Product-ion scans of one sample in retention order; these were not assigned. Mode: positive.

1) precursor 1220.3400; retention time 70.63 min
608.929; 17
609.976; 69
610.936; 100
611.919; 69
612.930; 18

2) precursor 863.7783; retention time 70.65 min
549.403; 33
563.613; 34
564.867; 32
565.750; 31
577.776; 49
590.701; 37
808.009; 100
845.176; 37
846.079; 68
847.056; 94

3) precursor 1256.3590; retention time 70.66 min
608.802; 35
610.238; 24
648.973; 100
649.960; 97
654.767; 45
670.039; 36
670.752; 44
697.011; 23
697.936; 41
698.772; 42

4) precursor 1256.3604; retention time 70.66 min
609.004; 43
642.677; 20
648.978; 100
652.783; 16
653.807; 33
669.824; 97
694.873; 20
695.899; 18
697.664; 41
1238.640; 18

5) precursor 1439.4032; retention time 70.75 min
833.243; 100
837.359; 22
882.150; 12
1054.133; 14
1125.358; 12
1158.467; 12
1342.930; 14
1355.853; 13
1366.402; 16
1422.807; 20

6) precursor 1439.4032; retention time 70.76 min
806.895; 21
832.993; 27
837.092; 20
839.299; 19
1042.888; 29
1375.059; 18
1379.812; 45
1403.867; 19
1417.890; 100
1421.824; 39

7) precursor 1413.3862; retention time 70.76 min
706.773; 25
783.868; 22
805.199; 70
806.222; 100
811.035; 26
827.078; 46
853.084; 38
1129.731; 25
1356.668; 38
1381.505; 29

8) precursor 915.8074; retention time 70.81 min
577.892; 21
615.753; 26
616.864; 33
632.762; 21
709.901; 18
858.140; 20
859.993; 29
897.192; 77
898.193; 99
899.155; 100

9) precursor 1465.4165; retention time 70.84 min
865.980; 77
1018.925; 93
1062.054; 80
1288.475; 77
1321.971; 86
1350.815; 95
1393.210; 78
1396.082; 99
1429.982; 99
1448.646; 100

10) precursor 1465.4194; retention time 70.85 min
836.909; 40
875.971; 47
891.043; 45
959.297; 42
1263.376; 59
1351.753; 55
1373.027; 43
1387.615; 36
1400.050; 45
1405.461; 100

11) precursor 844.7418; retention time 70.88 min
125.000; 4
184.073; 100
185.077; 8
274.797; 3
309.766; 3
438.177; 3
608.667; 8
784.453; 3
784.775; 3
826.869; 4

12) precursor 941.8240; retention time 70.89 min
603.771; 7
642.708; 9
801.011; 5
881.369; 6
884.134; 6
886.105; 41
906.245; 10
923.253; 53
924.157; 100
925.041; 30

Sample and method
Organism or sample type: Homo sapiens
MS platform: LTQ Orbitrap Velos
This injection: time: 12 h; method: lipidomics LC-MS/MS positive mode, HSS T3 column, LTQ Orbitrap Velos; material: primary human airway epithelial cells; treatment: mock infection
Data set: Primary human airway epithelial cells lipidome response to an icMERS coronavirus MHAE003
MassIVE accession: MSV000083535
